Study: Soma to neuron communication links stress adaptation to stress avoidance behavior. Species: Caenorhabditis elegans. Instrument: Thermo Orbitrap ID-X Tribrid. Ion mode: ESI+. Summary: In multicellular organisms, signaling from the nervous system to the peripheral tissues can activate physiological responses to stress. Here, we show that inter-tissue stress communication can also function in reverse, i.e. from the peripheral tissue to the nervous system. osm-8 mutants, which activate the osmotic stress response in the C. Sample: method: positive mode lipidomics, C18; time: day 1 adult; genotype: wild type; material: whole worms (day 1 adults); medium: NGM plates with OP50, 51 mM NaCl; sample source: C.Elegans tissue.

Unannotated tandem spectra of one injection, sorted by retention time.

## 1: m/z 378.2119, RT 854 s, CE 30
'53.8930','66.7'
'99.0440','100.0'
'237.7745','79.7'
'334.7845','69.8'

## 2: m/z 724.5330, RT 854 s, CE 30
'86.8845','29.3'
'495.2637','77.2'
'496.2730','100.0'
'497.2659','51.3'
'551.3234','36.9'
'552.3296','79.3'
'553.3390','95.2'
'607.3973','43.5'
'608.3943','41.2'
'609.3979','69.3'
'665.4670','48.0'

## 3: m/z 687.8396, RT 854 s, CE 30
'89.0593','100.0'
'133.0855','81.8'
'199.0969','61.3'
'296.9894','59.0'
'364.8779','53.6'
'404.2962','60.6'
'422.3368','49.3'
'547.4946','60.2'
'627.2659','59.0'

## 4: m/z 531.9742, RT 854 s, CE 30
'210.0242','80.5'
'263.0107','88.7'
'307.7964','73.8'
'348.1131','100.0'

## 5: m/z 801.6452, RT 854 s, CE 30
'184.0733','100.0'
'185.0765','11.7'

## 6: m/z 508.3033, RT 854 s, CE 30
'120.0146','74.0'
'236.6296','74.1'
'339.2875','100.0'
'380.5088','80.0'
'502.8054','90.9'

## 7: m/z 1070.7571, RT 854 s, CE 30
'547.8261','47.3'
'551.3304','100.0'
'565.8983','52.5'
'607.3913','67.5'
'663.4571','57.6'
'977.1962','53.5'

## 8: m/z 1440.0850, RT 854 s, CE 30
'154.1491','12.2'
'184.0725','100.0'
'228.3120','18.3'
'231.9125','13.4'
'342.4699','17.2'

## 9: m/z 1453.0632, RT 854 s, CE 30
'273.5993','100.0'
'297.0104','87.4'
'724.3769','96.7'

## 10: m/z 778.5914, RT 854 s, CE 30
'86.0962','3.8'
'116.1431','16.9'
'184.0731','100.0'
'185.0766','30.6'
'186.0776','17.4'

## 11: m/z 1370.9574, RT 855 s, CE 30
'439.2038','6.1'
'495.2658','55.3'
'496.2697','5.4'
'551.3285','83.3'
'552.3314','7.2'
'607.3912','100.0'
'608.3953','11.4'
'663.4536','87.7'
'664.4577','8.5'

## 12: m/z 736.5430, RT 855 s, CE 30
'122.1102','24.0'
'185.1295','39.4'
'495.2672','96.4'
'551.3273','100.0'
'607.3931','68.1'
'663.4473','37.0'

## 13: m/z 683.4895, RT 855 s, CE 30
'78.9800','4.1'
'241.2372','4.2'
'440.2069','11.1'
'441.2098','16.3'
'442.2115','9.0'
'495.2652','4.5'
'496.2686','38.4'
'497.2719','100.0'
'498.2756','70.5'
'552.3335','18.6'
'553.3339','79.8'
'554.3395','92.0'
'608.3853','6.1'
'609.3972','37.9'
'610.4002','91.5'
'665.4634','9.4'
'666.4625','51.0'

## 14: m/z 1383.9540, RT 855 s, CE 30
'208.9989','98.9'
'578.5230','100.0'

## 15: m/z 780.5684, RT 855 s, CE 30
'86.0962','3.1'
'118.1224','100.0'

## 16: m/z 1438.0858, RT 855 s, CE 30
'184.0730','100.0'
'320.6570','4.9'
'341.6782','5.5'
'341.8418','5.1'
'370.9105','5.2'
'731.4924','5.2'
'1326.2452','5.6'

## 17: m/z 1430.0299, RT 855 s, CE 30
'200.1617','16.9'
'341.3070','36.8'
'342.3139','26.0'
'627.5334','48.4'
'628.5403','79.1'
'629.5480','100.0'

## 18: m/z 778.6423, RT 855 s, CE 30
'86.0963','3.4'
'116.1431','16.2'
'184.0732','100.0'
'185.0766','32.6'
'186.0777','22.3'

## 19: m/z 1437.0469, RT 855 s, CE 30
'184.0731','100.0'
'236.9662','13.4'
'474.4891','14.5'
'577.5181','29.2'
'578.5250','32.4'

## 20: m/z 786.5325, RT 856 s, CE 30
'86.0962','3.0'
'184.0732','100.0'

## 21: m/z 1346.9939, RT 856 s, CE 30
'495.2665','5.4'
'496.2688','10.1'
'497.2720','8.9'
'498.2756','3.7'
'551.3307','5.9'
'552.3320','12.8'
'553.3344','12.3'
'554.3365','6.4'
'607.3925','4.8'
'608.3942','12.1'
'609.3969','14.1'
'610.3995','7.9'
'664.4578','7.0'
'665.4608','10.9'
'666.4623','7.1'
'685.4352','100.0'

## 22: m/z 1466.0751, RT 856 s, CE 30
'184.0739','100.0'
'674.9219','32.4'
'749.7829','24.3'

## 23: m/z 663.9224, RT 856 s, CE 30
'383.1408','5.1'
'439.2030','27.2'
'440.2069','6.0'
'495.2655','100.0'
'496.2691','27.4'
'551.3283','57.2'
'552.3317','19.2'
'607.3908','23.0'
'608.3936','9.6'

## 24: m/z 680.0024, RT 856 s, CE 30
'439.2014','11.5'
'495.2658','88.3'
'495.3588','4.1'
'551.3285','100.0'
'607.3911','74.1'
'663.4552','35.2'

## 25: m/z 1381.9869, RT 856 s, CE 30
'374.1717','5.6'
'577.5192','100.0'
'578.5197','53.7'
'1361.8887','6.4'

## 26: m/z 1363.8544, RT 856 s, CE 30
'247.8639','9.4'
'267.1909','9.9'
'631.5542','11.3'
'701.4105','100.0'

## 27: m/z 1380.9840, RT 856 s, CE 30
'218.7713','4.1'
'294.3224','4.3'
'348.3190','4.1'
'418.0663','3.9'
'572.7474','4.6'
'577.5194','100.0'
'578.5218','8.8'
'704.5920','4.0'
'845.2333','4.9'
'868.3439','4.0'
'1022.7128','4.1'

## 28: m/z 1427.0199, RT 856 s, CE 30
'161.6439','95.1'
'167.3951','100.0'
'458.8320','98.3'

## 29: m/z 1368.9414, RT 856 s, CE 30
'244.0450','14.7'
'356.2176','13.6'
'495.2674','61.5'
'551.3290','100.0'
'575.5390','16.0'
'607.3920','96.6'
'663.4506','83.7'

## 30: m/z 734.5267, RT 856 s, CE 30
'98.5201','23.7'
'99.5678','27.4'
'157.2547','26.1'
'184.0743','27.2'
'223.2409','24.2'
'565.5203','100.0'
